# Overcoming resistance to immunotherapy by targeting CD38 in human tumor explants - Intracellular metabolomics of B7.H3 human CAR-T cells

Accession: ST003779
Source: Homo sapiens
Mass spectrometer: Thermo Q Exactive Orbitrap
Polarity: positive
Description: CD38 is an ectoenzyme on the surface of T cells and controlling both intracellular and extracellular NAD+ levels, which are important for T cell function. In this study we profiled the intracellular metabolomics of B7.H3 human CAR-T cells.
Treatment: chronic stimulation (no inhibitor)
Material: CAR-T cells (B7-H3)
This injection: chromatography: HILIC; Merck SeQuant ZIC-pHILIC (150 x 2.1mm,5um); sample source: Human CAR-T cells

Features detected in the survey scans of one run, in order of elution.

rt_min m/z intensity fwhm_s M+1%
0.08 432.115 5.7e5 8 -
0.25 195.124 3.2e5 12 -
0.33 116.082 5.2e5 10 -
0.33 75.055 3.4e5 18 -
0.47 154.098 2.4e6 6 -
0.47 179.093 2.2e6 6 -
0.47 155.093 1.9e6 5 -
0.47 193.109 1.7e6 5 -
0.47 138.103 1.7e6 7 -
0.47 170.093 1.7e6 5 -
0.47 153.114 1.6e6 5 -
0.47 123.067 1.5e6 5 -
0.47 156.077 1.4e6 6 -
0.47 139.098 1.4e6 6 -
0.47 117.066 1.4e6 6 -
0.47 128.118 1.3e6 5 -
0.47 178.109 1.3e6 5 -
0.47 150.103 1.3e6 5 -
0.47 145.097 1.3e6 5 -
0.47 141.077 1.3e6 5 -
0.47 181.109 1.3e6 6 -
0.47 142.098 1.2e6 8 -
0.47 168.113 1.1e6 6 -
0.47 169.109 1.1e6 6 -
0.47 220.120 1.1e6 6 -
0.47 194.104 1.1e6 6 -
0.47 119.082 1.0e6 8 -
0.47 206.104 1.0e6 6 -
0.47 131.082 9.9e5 5 -
0.47 164.082 9.8e5 8 -
0.47 217.120 9.8e5 5 -
0.47 176.093 9.7e5 6 -
0.47 191.093 9.6e5 6 -
0.47 161.082 9.5e5 5 -
0.47 208.120 9.5e5 5 -
0.47 202.109 9.3e5 7 -
0.47 197.104 9.0e5 6 -
0.47 102.066 9.0e5 6 -
0.47 209.104 9.0e5 5 -
0.47 144.077 8.9e5 7 -
0.47 195.088 8.6e5 6 -
0.47 177.114 8.5e5 6 -
0.47 192.125 8.0e5 6 -
0.47 205.109 7.8e5 7 -
0.47 183.088 7.6e5 5 -
0.47 232.120 7.6e5 5 -
0.47 142.061 7.5e5 6 -
0.47 184.108 7.5e5 5 -
0.47 183.124 7.4e5 5 -
0.47 218.104 7.4e5 6 -
0.47 182.093 7.3e5 7 -
0.47 236.114 7.1e5 5 -
0.47 211.119 6.9e5 5 -
0.47 234.135 6.6e5 5 -
0.47 219.099 6.6e5 5 -
0.47 158.093 6.4e5 5 -
0.47 204.125 6.1e5 7 -
0.47 124.051 6.1e5 6 -
0.47 129.102 6.0e5 8 -
0.47 195.124 5.9e5 5 -
0.47 172.072 5.8e5 8 -
0.47 221.104 5.6e5 5 -
0.47 224.115 5.6e5 5 -
0.47 222.135 5.4e5 5 -
0.47 216.125 5.2e5 6 -
0.47 250.130 5.2e5 5 -
0.47 247.130 5.2e5 6 -
0.47 238.130 5.2e5 5 -
0.47 210.099 5.1e5 5 -
0.47 172.108 5.0e5 5 -
0.47 196.120 5.0e5 6 -
0.47 233.115 4.9e5 5 -
0.47 169.072 4.9e5 5 -
0.47 235.130 4.8e5 5 -
0.47 187.098 4.7e5 5 -
0.47 180.077 4.6e5 5 -
0.47 222.099 4.6e5 5 -
0.47 171.088 4.6e5 5 -
0.47 156.113 4.6e5 6 -
0.47 180.113 4.5e5 6 -
0.47 181.072 4.5e5 5 -
0.47 182.104 4.5e5 5 -
0.47 203.104 4.5e5 5 -
0.47 185.104 4.4e5 6 -
0.47 199.119 4.3e5 6 -
0.47 231.136 4.3e5 5 -
0.47 196.108 4.3e5 5 -
0.47 123.075 4.3e5 8 -
0.47 186.088 4.3e5 5 -
0.47 259.130 4.2e5 5 -
0.47 166.109 4.2e5 5 -
0.47 246.135 4.1e5 6 -
0.47 146.093 4.1e5 6 -
0.47 229.120 4.0e5 5 -
0.47 244.120 4.0e5 5 -
0.47 152.093 4.0e5 5 -
0.47 219.124 3.9e5 5 -
0.47 223.119 3.9e5 7 -
0.47 174.078 3.9e5 6 -
0.47 243.135 3.8e5 5 -
0.47 235.119 3.8e5 6 -
0.47 230.104 3.7e5 6 -
0.47 227.114 3.7e5 7 -
0.47 251.125 3.7e5 5 -
0.47 248.114 3.7e5 6 -
0.47 198.099 3.6e5 5 -
0.47 226.130 3.6e5 7 -
0.47 221.115 3.6e5 7 -
0.47 277.141 3.6e5 9 -
0.47 152.118 3.6e5 7 -
0.47 140.118 3.5e5 5 -
0.47 289.141 3.4e5 5 -
0.47 225.098 3.4e5 5 -
0.47 99.075 3.4e5 8 -
0.47 274.141 3.3e5 7 -
0.47 245.115 3.3e5 7 -
0.47 234.099 3.3e5 5 -
0.47 252.109 3.2e5 12 -
0.47 198.088 3.1e5 7 -
0.47 263.125 3.1e5 8 -
0.47 214.109 3.1e5 8 -
0.47 207.088 3.1e5 7 -
0.47 217.109 3.1e5 5 -
0.47 203.093 3.0e5 6 -
0.47 115.050 3.0e5 5 -
0.47 182.129 3.0e5 5 -
0.47 166.061 3.0e5 5 -
0.47 179.130 3.0e5 8 -
0.47 212.115 3.0e5 11 -
0.47 215.104 2.8e5 6 -
0.47 231.124 2.8e5 9 -
0.47 206.140 2.8e5 6 -
0.47 198.124 2.7e5 6 -
0.47 261.146 2.7e5 5 -
0.47 286.141 2.7e5 5 -
0.47 241.120 2.6e5 6 -
0.59 119.082 1.0e6 6 -
0.73 224.114 4.5e5 7 -
0.73 229.120 4.1e5 7 -
0.73 203.104 4.1e5 7 -
0.73 231.135 3.8e5 6 -
0.73 235.130 3.6e5 9 -
0.73 262.130 3.4e5 11 -
0.73 221.115 3.4e5 11 -
0.73 249.146 2.9e5 12 -
0.77 223.119 5.8e5 8 -
0.77 247.130 5.3e5 8 -
0.77 222.135 5.2e5 7 -
0.77 238.130 4.3e5 8 -
0.77 196.120 4.2e5 7 -
0.77 263.125 3.1e5 8 -
0.79 432.115 3.2e5 14 -
0.83 119.082 2.5e6 8 -
0.83 128.118 1.2e6 9 -
0.83 86.079 4.4e5 11 -
0.83 86.084 3.9e5 17 -
0.91 165.114 2.5e6 5 10
0.91 206.104 2.5e6 5 -
0.91 102.066 2.4e6 5 -
0.91 208.119 2.4e6 5 -
0.91 207.124 2.3e6 5 11
0.91 142.098 2.3e6 5 -
0.91 178.109 2.3e6 5 -
0.91 153.077 2.3e6 5 -
0.91 177.114 2.2e6 5 -
0.91 202.109 2.2e6 5 -
0.91 183.088 2.1e6 5 -
0.91 209.103 2.1e6 5 -
0.91 191.093 2.1e6 5 -
0.91 116.082 2.1e6 5 -
0.91 99.055 2.0e6 5 -
0.91 184.108 2.0e6 5 -
0.91 158.092 2.0e6 5 -
0.91 142.061 2.0e6 5 -
0.91 148.087 2.0e6 5 -
0.91 205.109 1.9e6 5 -
0.91 195.088 1.9e6 5 -
0.91 87.092 1.9e6 7 -
0.91 130.098 1.9e6 5 -
0.91 176.093 1.9e6 5 -
0.91 211.119 1.8e6 5 -
0.91 182.093 1.8e6 5 -
0.91 232.119 1.8e6 5 -
0.91 168.077 1.7e6 5 -
0.91 161.082 1.7e6 5 -
0.91 164.082 1.7e6 5 -
0.91 195.124 1.7e6 5 -
0.91 183.124 1.7e6 5 -
0.91 218.104 1.7e6 5 -
0.91 89.071 1.6e6 5 -
0.91 144.077 1.6e6 5 -
0.91 111.055 1.6e6 5 -
0.91 172.108 1.6e6 5 -
0.91 87.055 1.6e6 6 -
0.91 236.114 1.5e6 5 -
0.91 129.102 1.5e6 5 -
0.91 153.114 1.5e6 6 -
0.91 188.093 1.5e6 5 -
0.91 141.066 1.5e6 5 -
0.91 192.124 1.4e6 5 -
0.91 234.135 1.4e6 5 -
0.91 143.082 1.4e6 5 -
0.91 178.098 1.4e6 5 -
0.91 224.114 1.4e6 5 -
0.91 223.119 1.4e6 5 -
0.91 180.088 1.3e6 5 -
0.91 189.114 1.3e6 5 -
0.91 180.113 1.3e6 5 -
0.91 129.066 1.3e6 5 -
0.91 81.045 1.3e6 62 -
0.91 124.051 1.2e6 5 -
0.91 171.088 1.2e6 5 -
0.91 109.076 1.2e6 5 -
0.91 156.113 1.2e6 5 -
0.91 247.130 1.2e6 5 -
0.91 185.103 1.2e6 5 -
0.91 216.124 1.2e6 5 -
0.91 150.066 1.2e6 5 -
0.91 222.135 1.2e6 5 -
0.91 204.124 1.2e6 5 -
0.91 259.130 1.2e6 6 -
0.91 219.099 1.2e6 6 -
0.91 134.071 1.2e6 5 -
0.91 146.092 1.1e6 6 -
0.91 233.115 1.1e6 5 -
0.91 238.130 1.1e6 6 -
0.91 250.130 1.1e6 5 -
0.91 196.108 1.1e6 5 -
0.91 219.124 1.1e6 5 -
0.91 86.060 1.1e6 8 -
0.91 245.115 1.0e6 6 -
0.91 221.103 1.0e6 5 -
0.91 182.104 1.0e6 5 -
0.91 246.135 1.0e6 5 -
0.91 196.119 1.0e6 5 -
0.91 155.082 1.0e6 5 -
0.91 199.119 1.0e6 6 -
0.91 108.056 9.9e5 5 -
0.91 135.067 9.6e5 5 -
0.91 192.088 9.6e5 5 -
0.91 210.099 9.5e5 5 -
0.91 177.077 9.4e5 5 -
0.91 169.072 9.4e5 5 -
0.91 235.130 9.4e5 6 -
0.91 212.114 9.3e5 6 -
0.91 222.099 9.2e5 5 -
0.91 186.087 9.2e5 6 -
0.91 181.072 9.0e5 5 -
0.91 157.097 9.0e5 5 -
0.91 187.098 9.0e5 5 -
0.91 84.056 8.9e5 6 -
0.91 100.051 8.9e5 5 -
0.91 152.093 8.8e5 5 -
0.91 113.082 8.8e5 5 -
0.91 221.115 8.8e5 6 -
0.91 123.055 8.6e5 5 -
0.91 127.050 8.6e5 5 -
0.91 198.099 8.5e5 6 -
0.91 162.103 8.5e5 5 -
0.91 203.104 8.5e5 5 -
0.91 194.093 8.5e5 6 -
0.91 141.102 8.3e5 5 -
0.91 229.120 8.2e5 5 -
0.91 99.092 8.2e5 6 -
0.91 227.114 8.2e5 7 -
0.91 130.061 8.0e5 5 -
0.91 172.072 8.0e5 5 -
0.91 180.077 7.9e5 5 -
0.91 182.129 7.7e5 7 -
0.91 273.146 7.7e5 7 -
0.91 231.135 7.6e5 5 -
0.91 261.146 7.6e5 7 -
0.91 75.055 7.6e5 5 -
0.91 198.124 7.5e5 5 -
0.91 277.141 7.5e5 7 -
0.91 207.088 7.4e5 5 -
0.91 262.130 7.4e5 7 -
0.91 114.103 7.3e5 5 -
0.91 263.125 7.3e5 6 -
0.91 204.088 7.2e5 5 -
0.91 235.119 7.2e5 6 -
0.91 226.130 7.1e5 7 -
0.91 244.119 7.1e5 5 -
0.91 214.109 7.0e5 5 -
0.91 173.082 7.0e5 5 -
0.91 230.104 7.0e5 6 -
0.91 248.114 6.9e5 5 -
0.91 225.135 6.8e5 7 -
0.91 234.099 6.8e5 6 -
0.91 251.125 6.7e5 6 -
0.91 217.109 6.7e5 5 -
0.91 166.109 6.7e5 5 -
0.91 271.130 6.6e5 7 -
0.91 249.146 6.6e5 6 -
0.91 152.118 6.6e5 5 -
0.91 237.135 6.6e5 8 -
0.91 100.087 6.5e5 5 -
0.91 139.061 6.5e5 5 -
0.91 121.076 6.5e5 5 -
0.91 209.140 6.4e5 6 -
0.91 99.067 6.4e5 5 -
0.91 198.087 6.4e5 6 -
0.91 275.125 6.3e5 7 -
0.91 203.093 6.3e5 5 -
0.91 225.098 6.2e5 6 -
0.91 200.103 6.2e5 6 -
0.91 252.109 6.1e5 5 -
0.91 174.087 6.1e5 5 -
0.91 205.120 6.1e5 6 -
0.91 243.135 6.1e5 5 -
0.91 186.124 6.1e5 5 -
0.91 103.050 6.0e5 7 -
0.91 264.146 5.9e5 8 -
0.91 240.109 5.9e5 7 -
0.91 199.083 5.8e5 5 -
0.91 115.050 5.8e5 5 -
0.91 221.140 5.8e5 6 -
0.91 228.124 5.8e5 5 -
0.91 191.129 5.8e5 5 -
0.91 123.092 5.7e5 5 -
0.91 192.113 5.7e5 5 -
0.91 252.145 5.6e5 7 -
0.91 266.125 5.6e5 8 -
0.91 168.088 5.6e5 5 -
0.91 120.056 5.6e5 5 -
0.91 143.093 5.5e5 7 -
0.91 210.135 5.5e5 8 -
0.91 241.120 5.5e5 5 -
0.91 176.082 5.4e5 5 -
0.91 174.077 5.4e5 5 -
0.91 265.141 5.3e5 8 -
0.91 201.114 5.3e5 5 -
0.91 239.114 5.3e5 8 -
0.91 201.098 5.3e5 7 -
0.91 114.055 5.3e5 6 -
0.91 153.066 5.3e5 5 -
0.91 289.141 5.3e5 7 -
0.91 219.135 5.2e5 5 -
0.91 200.093 5.2e5 5 -
0.91 197.140 5.2e5 11 -
0.91 173.103 5.2e5 6 -
0.91 127.098 5.1e5 5 -
0.91 132.077 5.1e5 7 -
0.91 206.140 5.1e5 6 -
0.91 248.151 5.1e5 11 -
0.91 184.072 5.1e5 7 -
0.91 159.076 5.0e5 5 -
0.91 169.097 5.0e5 5 -
0.91 260.125 5.0e5 8 -
0.91 255.135 5.0e5 5 -
0.91 257.115 5.0e5 7 -
0.91 227.103 4.9e5 5 -
0.91 160.072 4.9e5 7 -
0.91 215.104 4.9e5 5 -
0.91 188.103 4.8e5 5 -
0.91 249.109 4.7e5 7 -
0.91 262.143 4.6e5 5 -
0.91 85.040 4.6e5 5 -
0.91 190.098 4.6e5 5 -
0.91 111.079 4.6e5 9 -
0.91 208.108 4.5e5 5 -
0.91 211.083 4.5e5 6 -
0.91 138.077 4.4e5 6 -
0.91 150.077 4.3e5 5 -
0.91 111.067 4.3e5 8 -
0.91 285.146 4.3e5 8 -
0.91 127.061 4.3e5 5 -
0.91 147.077 4.3e5 5 -
0.91 158.129 4.3e5 6 -
0.91 180.124 4.2e5 6 -
0.91 218.140 4.2e5 6 -
0.91 159.113 4.2e5 7 -
0.91 258.135 4.2e5 7 -
0.91 298.141 4.2e5 8 -
0.91 160.087 4.1e5 6 -
0.91 191.104 4.1e5 7 -
0.91 231.099 4.1e5 6 -
0.91 270.146 4.1e5 11 -
0.91 208.083 4.0e5 7 -
0.91 189.077 4.0e5 7 -
0.91 210.124 4.0e5 8 -
0.91 107.060 4.0e5 6 -
0.91 261.110 4.0e5 8 -
0.91 133.061 4.0e5 8 -
0.91 100.039 3.9e5 7 -
0.91 135.055 3.9e5 9 -
0.91 162.066 3.8e5 5 -
0.91 118.061 3.8e5 6 -
0.91 233.103 3.6e5 9 -
0.91 231.124 3.6e5 5 -
0.91 301.141 3.5e5 6 -
0.91 245.150 3.5e5 5 -
0.91 216.088 3.4e5 6 -
0.91 171.076 3.3e5 6 -
0.91 162.078 3.1e5 7 -
0.91 91.050 3.0e5 7 -
0.91 249.135 3.0e5 8 -
0.91 185.092 2.9e5 7 -
0.91 239.149 2.6e5 7 -
0.95 128.118 1.2e6 6 -
